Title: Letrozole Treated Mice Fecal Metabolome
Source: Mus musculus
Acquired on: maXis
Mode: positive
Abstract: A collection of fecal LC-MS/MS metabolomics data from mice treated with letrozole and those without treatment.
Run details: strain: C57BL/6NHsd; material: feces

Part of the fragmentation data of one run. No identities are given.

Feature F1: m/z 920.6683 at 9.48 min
BEGIN PEAKS
- 117.0895=455
- 123.1134=306
- 133.0862=301
- 157.1232=299
- 175.1280=960
- 176.1335=250
- 192.1588=253
- 206.1421=296
- 233.1856=270
- 234.1729=270
- 262.1992=450
- 270.7084=445
- 291.2130=566
- 297.1874=315
- 302.2076=310
- 312.1632=262
- 337.1021=462
- 349.2614=390
- 389.2999=286
- 390.7851=272
- 474.8361=277
- 493.3256=255
- 505.3305=301
- 723.4790=255
- 841.5512=351
- 878.6277=272
- 881.2317=270
- 920.6694=999
END PEAKS

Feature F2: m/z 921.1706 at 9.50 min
BEGIN PEAKS
- 87.0374=347
- 99.0764=319
- 115.0691=238
- 117.0865=850
- 133.0831=297
- 157.1192=320
- 159.1377=297
- 165.1023=218
- 175.1313=999
- 186.1239=215
- 217.1768=217
- 218.1340=212
- 227.1540=191
- 233.1739=613
- 236.1586=202
- 264.1797=432
- 273.1874=327
- 291.2159=490
- 337.1038=261
- 349.2634=244
- 353.2439=195
- 360.2484=204
- 413.2761=235
- 482.3618=194
- 546.3891=233
- 604.4291=244
- 914.6218=223
- 921.1636=981
END PEAKS

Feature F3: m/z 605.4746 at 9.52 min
BEGIN PEAKS
- 87.0420=11
- 89.0558=11
- 95.0797=10
- 136.1169=10
- 149.1171=12
- 177.1075=17
- 206.9675=12
- 257.1378=11
- 267.1938=11
- 289.1551=11
- 307.2224=178
- 308.2242=16
- 309.2252=14
- 310.1287=11
- 311.1837=12
- 314.1886=11
- 321.2363=142
- 322.2425=48
- 335.0817=12
- 337.1122=25
- 365.1403=13
- 419.2562=12
- 447.2735=13
- 447.2984=12
- 505.3468=17
- 525.3871=11
- 603.4261=17
- 605.4734=999
END PEAKS

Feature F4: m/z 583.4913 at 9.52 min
BEGIN PEAKS
- 97.0984=71
- 99.0703=71
- 105.0655=74
- 107.0789=62
- 111.1120=105
- 119.0803=60
- 121.0965=224
- 133.0980=85
- 135.1122=272
- 139.1086=187
- 147.1115=123
- 148.1152=57
- 149.1510=86
- 151.1108=65
- 153.1249=82
- 155.1037=83
- 161.1289=130
- 165.1278=93
- 217.1912=470
- 218.1929=96
- 235.2008=627
- 236.2057=114
- 245.2256=93
- 253.2137=290
- 281.2432=73
- 285.2366=112
- 299.1377=999
- 300.1401=136
END PEAKS

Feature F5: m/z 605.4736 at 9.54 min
BEGIN PEAKS
- 115.0598=10
- 133.0903=17
- 146.0792=11
- 170.0804=11
- 175.1333=18
- 233.1734=14
- 241.1425=12
- 268.0558=14
- 307.2223=228
- 308.2277=44
- 309.2255=14
- 321.2372=157
- 322.2408=42
- 337.1048=22
- 347.2012=10
- 365.1404=15
- 389.2484=16
- 391.2261=12
- 410.7588=11
- 447.2888=19
- 505.3477=12
- 507.3175=13
- 509.8218=12
- 555.3460=11
- 563.3779=20
- 565.3571=17
- 603.4207=17
- 605.4745=999
END PEAKS

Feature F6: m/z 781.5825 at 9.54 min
BEGIN PEAKS
- 99.0767=196
- 115.0717=310
- 117.0875=629
- 137.1035=155
- 157.1193=603
- 159.1369=197
- 175.1296=999
- 186.1184=237
- 215.1460=202
- 233.1739=898
- 244.1632=159
- 251.1832=167
- 273.1965=163
- 291.2135=509
- 331.2184=142
- 337.1037=274
- 349.2579=155
- 389.2458=145
- 407.2962=242
- 442.3387=141
- 447.2947=273
- 505.3396=176
- 561.3525=140
- 563.3836=163
- 621.4188=252
- 679.4574=135
- 737.5016=206
- 781.5822=216
END PEAKS

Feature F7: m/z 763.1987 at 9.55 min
BEGIN PEAKS
- 101.0913=205
- 115.0722=647
- 117.0851=867
- 133.0826=236
- 157.1213=508
- 172.1043=131
- 175.1296=999
- 176.1317=151
- 177.1095=310
- 215.1646=168
- 233.1710=633
- 234.1735=225
- 239.1517=136
- 291.2200=406
- 331.2361=131
- 337.1046=332
- 394.9281=139
- 399.2528=153
- 407.2331=131
- 444.2858=133
- 447.2405=147
- 550.3497=147
- 552.3360=155
- 590.4088=136
- 640.3788=138
- 674.4716=193
- 720.5189=138
- 739.4825=136
END PEAKS

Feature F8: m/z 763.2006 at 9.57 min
BEGIN PEAKS
- 87.0384=295
- 99.0747=281
- 115.0711=281
- 117.0874=999
- 157.1172=297
- 165.0995=120
- 175.1292=739
- 177.1108=355
- 233.1734=549
- 249.1679=158
- 291.2101=451
- 292.2279=125
- 337.1057=149
- 349.2630=132
- 358.2499=123
- 367.2334=226
- 393.2048=171
- 400.2638=164
- 437.2374=161
- 447.3272=234
- 459.2794=148
- 481.2927=129
- 517.3313=152
- 711.4321=136
- 741.4610=124
- 748.5417=138
- 755.4810=157
- 761.5575=127
END PEAKS

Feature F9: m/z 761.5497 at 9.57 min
BEGIN PEAKS
- 87.0413=237
- 115.0697=192
- 117.0886=392
- 133.0827=468
- 157.1183=369
- 175.1294=745
- 176.1401=127
- 178.1126=170
- 233.1725=999
- 239.1452=194
- 249.1687=127
- 253.1593=187
- 291.2139=430
- 297.1967=151
- 337.1064=213
- 337.2181=147
- 338.1036=197
- 349.2498=179
- 385.2498=143
- 408.2947=134
- 416.2542=168
- 432.2772=148
- 445.2417=235
- 447.2945=185
- 463.2823=138
- 531.0048=147
- 722.4935=188
- 761.5533=135
END PEAKS

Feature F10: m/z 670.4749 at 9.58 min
BEGIN PEAKS
- 87.0402=100
- 99.0758=90
- 115.0701=239
- 117.0870=470
- 133.0816=223
- 157.1197=500
- 158.1236=101
- 175.1289=999
- 176.1319=158
- 177.1109=108
- 186.1197=172
- 233.1713=474
- 235.1532=97
- 239.1398=125
- 253.1601=100
- 291.2133=334
- 311.2035=83
- 313.1963=82
- 337.1022=136
- 388.2422=93
- 407.3023=169
- 447.2914=136
- 487.3294=118
- 549.3845=122
- 551.3380=92
- 621.4188=95
- 621.9026=88
- 668.4259=108
END PEAKS

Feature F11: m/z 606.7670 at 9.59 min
BEGIN PEAKS
- 87.0407=238
- 99.0748=195
- 104.0391=147
- 117.0871=447
- 149.0524=112
- 157.1200=432
- 175.1302=999
- 176.1352=179
- 195.1183=133
- 217.1760=176
- 231.1255=173
- 231.1557=138
- 233.1730=554
- 233.2049=110
- 309.1265=134
- 315.1783=113
- 337.0465=147
- 337.1061=210
- 338.1017=154
- 375.2197=132
- 389.2496=287
- 391.2266=214
- 407.3060=125
- 447.2919=231
- 449.2687=221
- 505.2989=125
- 563.3718=119
- 565.3503=178
END PEAKS

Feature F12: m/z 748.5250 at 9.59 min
BEGIN PEAKS
- 99.0748=370
- 115.0713=586
- 117.0885=890
- 133.0846=206
- 157.1183=711
- 175.1293=954
- 177.1056=196
- 186.1197=155
- 206.1280=282
- 215.1610=191
- 221.1370=168
- 233.1721=999
- 234.1758=149
- 289.1991=162
- 291.2141=273
- 297.1837=156
- 327.2011=179
- 345.2079=167
- 365.1382=187
- 371.2222=215
- 407.2991=249
- 442.7747=173
- 521.3216=154
- 535.3273=177
- 593.4074=173
- 607.4191=149
- 651.4186=155
- 736.5146=150
END PEAKS

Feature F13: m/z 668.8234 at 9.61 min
BEGIN PEAKS
- 89.0545=132
- 115.0718=363
- 117.0865=915
- 157.1195=331
- 175.1286=659
- 176.1349=143
- 177.1115=129
- 195.1039=112
- 195.1458=133
- 215.1537=181
- 217.1794=118
- 233.1719=999
- 239.1443=115
- 273.1962=158
- 291.2145=267
- 327.2025=156
- 337.1044=235
- 349.1785=132
- 349.2585=210
- 407.2950=165
- 447.2909=220
- 448.3219=107
- 463.3161=110
- 505.3430=119
- 523.3148=106
- 621.4229=184
- 634.4371=110
- 639.3983=204
END PEAKS

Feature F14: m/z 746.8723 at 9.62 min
BEGIN PEAKS
- 97.0603=103
- 115.0698=149
- 117.0866=523
- 118.0889=119
- 135.0956=105
- 157.1172=333
- 173.0933=115
- 175.1301=999
- 177.1084=369
- 186.1205=132
- 188.1028=110
- 215.1618=148
- 233.1722=318
- 234.1773=148
- 239.1406=134
- 291.2140=361
- 309.2368=104
- 349.2594=112
- 407.3082=111
- 429.2907=102
- 434.2766=105
- 493.3018=119
- 514.3635=104
- 611.3816=100
- 664.4474=106
- 667.4240=110
- 706.4923=112
- 709.4669=112
END PEAKS

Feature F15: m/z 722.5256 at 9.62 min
BEGIN PEAKS
- 99.0761=221
- 115.0715=383
- 117.0860=653
- 118.0931=107
- 157.1167=204
- 159.1325=125
- 175.1286=999
- 176.1305=101
- 186.1214=269
- 215.1606=117
- 233.1716=386
- 234.1752=146
- 244.1591=202
- 251.1812=169
- 291.2121=237
- 302.2002=190
- 325.2195=108
- 337.1015=270
- 380.2434=128
- 389.2482=115
- 425.3124=125
- 447.2992=208
- 467.3030=111
- 505.3358=273
- 563.3772=181
- 616.4571=109
- 679.4535=213
- 680.4607=136
END PEAKS

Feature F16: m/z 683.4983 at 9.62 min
BEGIN PEAKS
- 87.0403=92
- 99.0747=91
- 115.0719=136
- 117.0881=127
- 118.0923=109
- 133.0816=62
- 157.1183=283
- 175.1288=177
- 177.1079=80
- 233.1717=308
- 234.1730=83
- 255.1652=68
- 291.2180=108
- 331.2125=67
- 337.1014=411
- 338.1058=520
- 339.1121=156
- 353.2184=69
- 365.1352=999
- 366.1379=761
- 367.1390=228
- 371.2303=235
- 425.3102=70
- 505.3311=78
- 563.3763=78
- 567.3447=65
- 622.4236=62
- 625.3818=67
END PEAKS

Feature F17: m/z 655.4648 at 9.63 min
BEGIN PEAKS
- 89.0569=44
- 103.0728=48
- 115.0702=59
- 117.0877=241
- 135.0985=44
- 157.1193=134
- 175.1295=277
- 177.1111=46
- 186.1223=48
- 209.1406=46
- 233.1729=286
- 234.1786=63
- 291.2119=117
- 332.2760=41
- 337.1036=835
- 338.1065=999
- 339.1064=231
- 355.2350=44
- 425.2780=43
- 447.2870=82
- 505.3327=75
- 564.3729=43
- 595.3569=59
- 609.3762=43
- 621.4194=72
END PEAKS

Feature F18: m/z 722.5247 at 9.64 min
BEGIN PEAKS
- 115.0729=277
- 117.0869=572
- 137.1050=135
- 157.1158=293
- 175.1302=999
- 186.1205=280
- 195.1482=163
- 215.1595=151
- 233.1734=728
- 244.1610=193
- 291.2187=284
- 331.2220=123
- 337.1036=302
- 349.2510=277
- 389.2512=203
- 405.2987=128
- 409.7691=122
- 438.2808=196
- 447.2935=470
- 448.2907=160
- 483.3548=179
- 496.3399=204
- 503.3166=123
- 505.3254=131
- 563.3778=144
- 621.4119=225
- 679.4561=145
- 719.5019=136
END PEAKS

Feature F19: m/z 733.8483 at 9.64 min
BEGIN PEAKS
- 115.0703=417
- 117.0879=843
- 133.0846=217
- 137.1001=138
- 157.0965=149
- 157.1205=423
- 159.1336=136
- 173.1175=139
- 175.1303=999
- 177.1071=245
- 205.1421=184
- 231.1551=162
- 233.1717=808
- 239.1438=237
- 249.1760=178
- 255.1596=134
- 291.2099=365
- 292.2135=214
- 327.2023=198
- 349.2598=226
- 367.2615=141
- 407.3097=176
- 435.2600=164
- 446.8201=140
- 521.3416=132
- 563.3668=196
- 607.3940=143
- 621.4192=133
END PEAKS

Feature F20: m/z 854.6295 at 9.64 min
BEGIN PEAKS
- 99.0771=255
- 115.0718=674
- 117.0882=583
- 157.1187=644
- 175.1284=999
- 184.0704=362
- 186.1195=452
- 197.1123=208
- 201.1247=241
- 215.1438=642
- 233.1734=651
- 291.2168=573
- 292.2160=428
- 302.2070=241
- 310.2220=206
- 339.2286=239
- 361.2202=277
- 379.2675=249
- 395.8165=212
- 465.3344=309
- 491.3213=245
- 588.4330=208
- 593.3930=219
- 616.4718=202
- 651.4229=249
- 767.5184=206
- 820.5923=200
- 854.6232=383
END PEAKS

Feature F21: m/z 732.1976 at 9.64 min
BEGIN PEAKS
- 87.0388=142
- 99.0747=228
- 101.0893=179
- 108.0875=128
- 115.0752=146
- 117.0863=999
- 133.0812=119
- 157.1214=668
- 175.1285=928
- 176.1327=183
- 177.1081=121
- 198.1174=118
- 215.1610=172
- 233.1727=919
- 253.1871=150
- 283.1754=175
- 291.2135=380
- 292.2166=256
- 337.1011=424
- 341.2116=200
- 349.2633=145
- 369.2484=165
- 373.2840=123
- 407.2944=157
- 447.2879=130
- 463.3073=149
- 604.4206=138
- 662.4699=148
END PEAKS

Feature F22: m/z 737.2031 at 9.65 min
BEGIN PEAKS
- 87.0411=169
- 99.0747=304
- 117.0869=297
- 133.0801=180
- 157.1213=321
- 173.1191=172
- 175.1294=999
- 177.1115=199
- 186.1244=184
- 195.1444=198
- 233.1708=735
- 234.1657=167
- 273.1790=204
- 273.2035=278
- 291.2145=181
- 313.2380=179
- 349.2563=169
- 389.2497=164
- 447.2840=251
- 448.2935=171
- 463.2813=175
- 491.3123=198
- 505.3337=282
- 507.3069=205
- 621.4252=170
- 653.4002=168
- 679.4539=287
- 709.4686=160
END PEAKS

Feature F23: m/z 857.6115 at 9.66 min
BEGIN PEAKS
- 99.0773=263
- 101.0889=146
- 115.0696=268
- 117.0884=508
- 157.1170=274
- 175.1313=999
- 176.1319=205
- 184.0756=195
- 186.1221=417
- 206.1301=179
- 230.1487=203
- 233.1727=714
- 242.1872=151
- 244.1648=309
- 270.7146=147
- 291.2166=517
- 302.2029=205
- 331.2476=278
- 349.2565=274
- 407.3007=143
- 563.3681=150
- 679.4586=280
- 709.4648=225
- 767.5301=277
- 854.6215=236
- 855.1303=541
- 855.6273=195
- 857.6071=887
END PEAKS

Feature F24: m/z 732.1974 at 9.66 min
BEGIN PEAKS
- 88.0501=94
- 99.0775=136
- 115.0721=442
- 117.0856=473
- 133.0839=176
- 157.1208=236
- 158.1232=125
- 175.1293=999
- 186.1217=89
- 191.1241=93
- 202.1156=143
- 233.1744=604
- 291.2154=345
- 297.1963=117
- 337.1048=188
- 349.1883=89
- 349.2627=156
- 367.2664=153
- 371.2227=89
- 389.2459=90
- 407.2950=110
- 425.3159=88
- 429.2644=92
- 576.3906=87
- 579.3600=88
- 604.4189=114
- 651.4380=98
- 679.4554=150
END PEAKS

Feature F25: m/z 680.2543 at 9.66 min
BEGIN PEAKS
- 337.1030=506
- 338.1083=102
- 365.1348=999
- 366.1379=257
END PEAKS

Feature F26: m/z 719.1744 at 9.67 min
BEGIN PEAKS
- 99.0768=161
- 108.0827=93
- 115.0719=182
- 117.0874=723
- 118.0922=154
- 137.1057=96
- 157.1194=523
- 159.1342=90
- 175.1294=999
- 215.1429=81
- 233.1738=447
- 234.1784=126
- 291.2144=353
- 337.1050=129
- 351.2350=99
- 363.1989=90
- 367.2677=91
- 389.2473=123
- 407.2997=175
- 447.2884=128
- 505.3361=142
- 507.3208=95
- 563.3682=104
- 565.3478=84
- 599.4186=115
- 621.4103=106
- 637.4070=85
- 679.4581=101
END PEAKS

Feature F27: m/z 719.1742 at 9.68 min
BEGIN PEAKS
- 99.0765=279
- 115.0731=447
- 117.0872=596
- 157.1180=354
- 175.1304=999
- 176.1344=90
- 177.1083=164
- 215.1475=110
- 215.1618=106
- 233.1734=647
- 234.1758=113
- 235.1565=102
- 244.1607=89
- 291.2115=317
- 367.2685=115
- 407.2990=98
- 425.3143=126
- 447.2928=101
- 448.2971=147
- 483.3456=88
- 493.2918=107
- 505.3353=153
- 560.3860=89
- 563.3655=164
- 599.4351=107
- 619.4031=103
- 621.4199=141
- 622.4263=112
END PEAKS

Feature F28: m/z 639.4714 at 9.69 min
BEGIN PEAKS
- 99.0766=119
- 115.0730=567
- 117.0857=999
- 133.0855=201
- 137.1062=154
- 157.1202=511
- 175.1303=776
- 176.1310=161
- 177.1123=136
- 180.1024=104
- 186.1221=162
- 221.1348=123
- 233.1732=529
- 244.1423=105
- 291.2130=261
- 307.2202=104
- 313.2004=154
- 337.1007=171
- 389.2483=327
- 413.2814=113
- 435.2512=177
- 447.2897=259
- 491.3216=107
- 579.3759=117
- 607.3760=107
- 610.3839=104
- 621.4093=138
- 637.4409=107
END PEAKS

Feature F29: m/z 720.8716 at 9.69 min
BEGIN PEAKS
- 99.0758=179
- 101.0882=164
- 115.0705=189
- 117.0870=804
- 118.0912=121
- 133.0838=358
- 149.0597=152
- 157.1206=443
- 175.1295=992
- 177.1100=125
- 186.1219=176
- 197.1100=135
- 215.1409=136
- 215.1625=226
- 233.1726=999
- 234.1774=130
- 291.2143=380
- 309.2253=137
- 337.1010=114
- 349.2546=172
- 368.2752=125
- 407.3059=122
- 409.2692=135
- 447.2896=217
- 505.3318=154
- 563.3775=285
- 621.4181=231
- 679.4597=248
END PEAKS

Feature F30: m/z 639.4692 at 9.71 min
BEGIN PEAKS
- 115.0709=254
- 117.0861=533
- 118.0873=114
- 133.0828=213
- 157.1163=386
- 175.1305=999
- 186.1210=105
- 195.1214=100
- 197.1175=107
- 215.1600=130
- 233.1712=536
- 239.1486=141
- 291.2122=371
- 338.1022=141
- 349.2595=179
- 355.2302=145
- 377.2108=215
- 389.2522=198
- 391.2409=158
- 409.2697=104
- 433.2791=105
- 448.2946=124
- 449.2843=111
- 491.3177=105
- 508.3454=113
- 563.3770=98
- 593.3959=131
- 621.4106=106
END PEAKS

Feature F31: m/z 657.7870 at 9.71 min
BEGIN PEAKS
- 99.0755=194
- 115.0730=284
- 117.0876=516
- 133.0849=352
- 157.1197=222
- 175.1288=999
- 233.1744=788
- 283.1729=196
- 291.2175=369
- 292.2150=195
- 305.1503=159
- 337.1042=292
- 347.2206=157
- 349.2553=173
- 363.1968=310
- 389.2486=210
- 421.2385=253
- 447.2875=372
- 479.2835=331
- 503.3199=181
- 505.3383=200
- 537.3281=197
- 551.3436=171
- 561.3533=163
- 563.3723=284
- 595.3724=160
- 619.3926=175
- 621.4160=214
END PEAKS

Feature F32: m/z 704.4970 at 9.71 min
BEGIN PEAKS
- 117.0867=96
- 133.0811=53
- 157.1187=85
- 175.1289=127
- 233.1736=122
- 239.1498=41
- 291.2199=60
- 337.1047=118
- 349.2573=76
- 365.1329=999
- 366.1396=106
- 579.3654=41
END PEAKS

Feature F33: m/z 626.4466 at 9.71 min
BEGIN PEAKS
- 101.0928=148
- 108.0845=217
- 115.0717=535
- 117.0891=619
- 133.0788=127
- 157.1189=191
- 175.1289=999
- 177.1077=320
- 197.1083=150
- 231.1557=155
- 233.1710=260
- 253.1588=135
- 267.1887=130
- 291.2165=179
- 311.1998=218
- 337.0971=164
- 361.2325=143
- 391.2265=216
- 407.2998=155
- 431.3818=132
- 445.2751=142
- 447.2906=349
- 449.2645=214
- 491.3153=194
- 526.3328=153
- 535.3473=131
- 549.3502=176
- 623.4352=165
END PEAKS

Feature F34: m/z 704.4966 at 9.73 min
BEGIN PEAKS
- 115.0694=70
- 117.0858=141
- 157.1184=59
- 159.1346=55
- 175.1287=153
- 197.1095=41
- 233.1722=164
- 291.2141=63
- 337.1040=88
- 355.2636=50
- 363.2003=49
- 365.1335=999
- 366.1405=163
- 407.2996=42
- 477.2992=42
END PEAKS

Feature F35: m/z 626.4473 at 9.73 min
BEGIN PEAKS
- 89.0553=130
- 99.0781=201
- 108.0804=201
- 115.0722=228
- 117.0858=362
- 133.0816=240
- 147.0980=113
- 157.1166=458
- 175.1304=999
- 177.1130=153
- 215.1601=165
- 233.1718=378
- 235.1559=109
- 255.1503=196
- 273.2024=130
- 291.2140=233
- 361.2189=239
- 365.1348=125
- 367.2783=161
- 389.2474=172
- 391.2323=162
- 405.2526=104
- 496.3338=118
- 507.3057=110
- 535.3417=182
- 563.3721=279
- 579.3779=121
- 621.4193=160
END PEAKS

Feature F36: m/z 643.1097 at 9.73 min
BEGIN PEAKS
- 89.0565=261
- 115.0700=247
- 117.0869=851
- 157.1165=599
- 175.1275=999
- 219.1557=260
- 233.1725=530
- 234.1784=237
- 239.1455=217
- 291.2103=299
- 297.1902=221
- 319.1711=237
- 331.2045=258
- 337.1015=241
- 349.2517=248
- 351.2270=242
- 389.2429=538
- 446.2806=245
- 447.2865=522
- 461.2838=330
- 493.2996=424
- 505.3286=538
- 551.3370=280
- 561.3628=300
- 563.3694=348
- 609.3784=348
- 621.4298=326
- 641.4647=291
END PEAKS

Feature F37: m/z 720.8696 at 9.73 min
BEGIN PEAKS
- 87.0405=172
- 99.0761=238
- 115.0718=409
- 117.0874=999
- 118.0878=127
- 157.1189=622
- 173.0936=135
- 175.1311=878
- 176.1342=164
- 177.1057=185
- 186.1208=350
- 195.1413=196
- 197.1105=142
- 233.1729=933
- 273.1824=204
- 291.2152=448
- 349.2556=209
- 389.2496=258
- 438.2850=181
- 447.2874=268
- 448.3009=144
- 505.3320=266
- 549.3610=131
- 563.3774=172
- 595.3683=165
- 621.4150=203
- 679.4632=182
- 680.4600=134
END PEAKS

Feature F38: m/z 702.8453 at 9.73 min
BEGIN PEAKS
- 99.0767=163
- 115.0717=324
- 117.0870=796
- 133.0807=322
- 157.1157=447
- 173.1110=124
- 175.1285=999
- 177.1106=201
- 215.1646=130
- 233.1703=749
- 234.1772=178
- 244.1564=178
- 253.1609=125
- 260.1613=140
- 291.2134=311
- 337.0959=147
- 355.2379=137
- 365.1331=857
- 377.2123=133
- 407.2983=218
- 435.8005=123
- 447.2909=130
- 449.2845=130
- 521.3169=140
- 563.3627=174
- 579.3732=133
- 593.3983=123
- 623.3994=182
END PEAKS

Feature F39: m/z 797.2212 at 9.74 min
BEGIN PEAKS
- 99.0750=138
- 115.0682=143
- 117.0868=403
- 157.1187=524
- 159.1351=83
- 161.1101=86
- 175.1301=999
- 176.1335=102
- 177.1059=88
- 197.1128=106
- 215.1617=239
- 233.1715=735
- 234.1709=123
- 245.2354=81
- 253.1590=130
- 273.1933=81
- 291.2166=199
- 309.2254=180
- 337.0995=103
- 389.2490=111
- 429.2650=105
- 444.3137=80
- 477.2879=102
- 502.3519=87
- 696.4923=80
- 697.4438=84
- 783.5055=134
- 795.5278=88
END PEAKS

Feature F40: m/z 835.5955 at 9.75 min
BEGIN PEAKS
- 87.0399=232
- 99.0764=199
- 115.0717=392
- 117.0863=999
- 157.1184=621
- 159.1362=185
- 175.1304=707
- 179.1118=235
- 186.1214=205
- 215.1402=350
- 233.1706=673
- 244.1638=358
- 262.1948=205
- 291.2153=419
- 302.2115=188
- 331.2257=178
- 353.2462=211
- 375.2320=287
- 447.2893=195
- 491.3145=421
- 505.3358=312
- 549.3605=297
- 563.3686=234
- 607.3945=192
- 679.4556=265
- 723.4901=190
- 833.1176=399
- 835.5934=497
END PEAKS

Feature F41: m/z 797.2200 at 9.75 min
BEGIN PEAKS
- 87.0381=265
- 99.0748=370
- 101.0908=179
- 115.0711=389
- 117.0857=999
- 133.0841=300
- 135.0995=118
- 157.1173=353
- 159.1318=112
- 175.1277=852
- 177.1021=179
- 210.1109=205
- 215.1652=139
- 223.1479=120
- 233.1698=704
- 234.1833=144
- 284.1813=152
- 291.2152=446
- 327.1936=165
- 369.2479=115
- 407.3002=129
- 447.2944=144
- 520.3190=136
- 576.3894=112
- 607.3929=150
- 621.4080=115
- 722.4800=120
- 739.4987=113
END PEAKS

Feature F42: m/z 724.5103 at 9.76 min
BEGIN PEAKS
- 115.0697=332
- 117.0878=520
- 157.1179=390
- 159.1357=165
- 175.1287=875
- 186.1200=318
- 215.1405=157
- 233.1739=999
- 291.2162=277
- 331.2032=156
- 337.1021=479
- 349.2602=167
- 389.2568=172
- 438.2865=176
- 445.2776=149
- 447.2881=500
- 467.3104=150
- 467.8151=158
- 505.3300=524
- 506.3417=156
- 563.3765=525
- 564.3830=235
- 621.4153=310
- 622.4251=217
- 679.4628=420
- 722.1310=437
- 722.4797=346
- 722.8045=312
END PEAKS

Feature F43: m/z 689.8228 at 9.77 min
BEGIN PEAKS
- 115.0735=168
- 116.0778=147
- 117.0865=999
- 118.0896=176
- 133.0820=252
- 157.1163=430
- 166.1250=185
- 175.1304=953
- 191.1317=181
- 195.1188=168
- 205.1367=168
- 233.1726=768
- 239.1438=214
- 283.1718=169
- 291.2092=178
- 333.1897=176
- 337.1019=144
- 349.2605=174
- 409.2812=167
- 446.2870=149
- 465.3129=259
- 477.3020=208
- 551.3406=271
- 562.3756=173
- 565.3497=165
- 667.4183=193
- 681.4423=207
- 686.6766=150
END PEAKS

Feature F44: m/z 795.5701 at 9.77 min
BEGIN PEAKS
- 99.0782=144
- 115.0734=263
- 117.0865=999
- 133.0803=336
- 147.1011=105
- 157.1160=342
- 159.1346=236
- 175.1299=785
- 176.1303=160
- 177.1059=96
- 191.1236=114
- 210.1154=98
- 215.1589=208
- 221.1330=207
- 233.1711=744
- 238.1488=126
- 239.1496=99
- 263.1855=96
- 291.2155=285
- 297.1855=139
- 311.1993=100
- 371.2309=121
- 399.2642=119
- 407.2922=145
- 465.3434=204
- 523.3801=107
- 737.5089=133
- 795.5712=216
END PEAKS

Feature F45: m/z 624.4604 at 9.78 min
BEGIN PEAKS
- 87.0376=178
- 115.0725=155
- 117.0875=650
- 157.0993=126
- 157.1195=244
- 164.9173=102
- 175.1302=999
- 177.1107=197
- 186.1238=169
- 215.1608=105
- 233.1709=973
- 251.1824=108
- 253.1566=159
- 291.2166=327
- 309.2214=104
- 332.2204=127
- 337.1021=218
- 369.2454=188
- 389.2545=226
- 424.7657=116
- 429.2766=127
- 447.2897=273
- 449.2733=147
- 505.3290=185
- 560.4105=172
- 563.3749=121
- 565.3572=276
- 621.4208=123
END PEAKS

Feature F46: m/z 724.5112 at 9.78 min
BEGIN PEAKS
- 115.0706=151
- 117.0879=841
- 157.1174=651
- 175.1289=999
- 186.1199=371
- 206.1365=154
- 215.1486=261
- 233.1712=830
- 273.1884=189
- 291.2163=247
- 292.2166=174
- 302.2026=174
- 337.1042=553
- 338.1082=154
- 367.2669=190
- 389.2571=495
- 409.2635=153
- 438.2805=231
- 447.2899=356
- 448.2914=187
- 505.3323=241
- 506.3385=235
- 563.3782=352
- 621.4158=472
- 679.4590=389
- 722.1355=354
- 722.4758=291
- 722.8121=339
END PEAKS

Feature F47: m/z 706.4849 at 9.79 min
BEGIN PEAKS
- 99.0784=51
- 117.0867=122
- 157.1171=121
- 175.1289=153
- 177.1087=66
- 191.1251=51
- 233.1708=140
- 291.2147=70
- 337.1021=40
- 365.1344=999
- 366.1385=182
- 389.2465=63
- 509.2937=41
- 621.4195=47
END PEAKS

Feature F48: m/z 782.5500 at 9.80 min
BEGIN PEAKS
- 99.0756=222
- 101.0919=116
- 115.0697=346
- 117.0873=636
- 118.0900=128
- 133.0822=144
- 137.1044=162
- 157.1187=432
- 159.1343=203
- 173.1145=109
- 175.1318=999
- 186.1198=122
- 195.1499=139
- 215.1413=114
- 215.1658=146
- 233.1720=508
- 239.1398=98
- 244.1635=108
- 249.1730=111
- 291.2149=235
- 300.8583=104
- 337.1025=164
- 371.2389=143
- 389.2594=97
- 413.2645=130
- 429.2734=133
- 780.5396=121
- 782.5528=152
END PEAKS

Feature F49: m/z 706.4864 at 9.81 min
BEGIN PEAKS
- 117.0875=137
- 133.0811=80
- 157.1185=99
- 175.1298=138
- 177.1121=60
- 233.1717=118
- 291.2150=61
- 365.1347=999
- 366.1377=197
- 389.2450=45
- 505.3262=42
END PEAKS

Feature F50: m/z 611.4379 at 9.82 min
BEGIN PEAKS
- 115.0701=269
- 117.0868=394
- 157.1204=396
- 175.1312=999
- 191.1245=190
- 215.1622=136
- 233.1702=644
- 234.1757=161
- 251.1834=224
- 261.2154=191
- 279.2333=238
- 295.1528=150
- 331.2083=167
- 337.1020=354
- 338.1086=138
- 387.2379=227
- 389.2483=292
- 405.2491=182
- 433.2744=213
- 447.2931=315
- 448.2945=184
- 463.2874=331
- 505.3375=337
- 521.3342=157
- 535.3517=178
- 563.3734=246
- 579.3785=171
- 607.4094=148
END PEAKS

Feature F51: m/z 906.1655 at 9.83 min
BEGIN PEAKS
- 101.0935=249
- 115.0701=411
- 116.0756=212
- 117.0834=376
- 133.0828=241
- 157.1184=609
- 159.1492=197
- 161.1151=225
- 175.1292=986
- 186.1217=254
- 215.1425=307
- 233.1717=468
- 235.1587=396
- 273.1887=461
- 291.2147=270
- 295.1994=205
- 299.7346=191
- 300.2365=224
- 302.2007=262
- 325.2272=194
- 329.1935=193
- 349.2584=312
- 389.2668=191
- 408.2998=309
- 441.2967=244
- 626.9500=201
- 674.5236=232
- 906.1646=999
END PEAKS
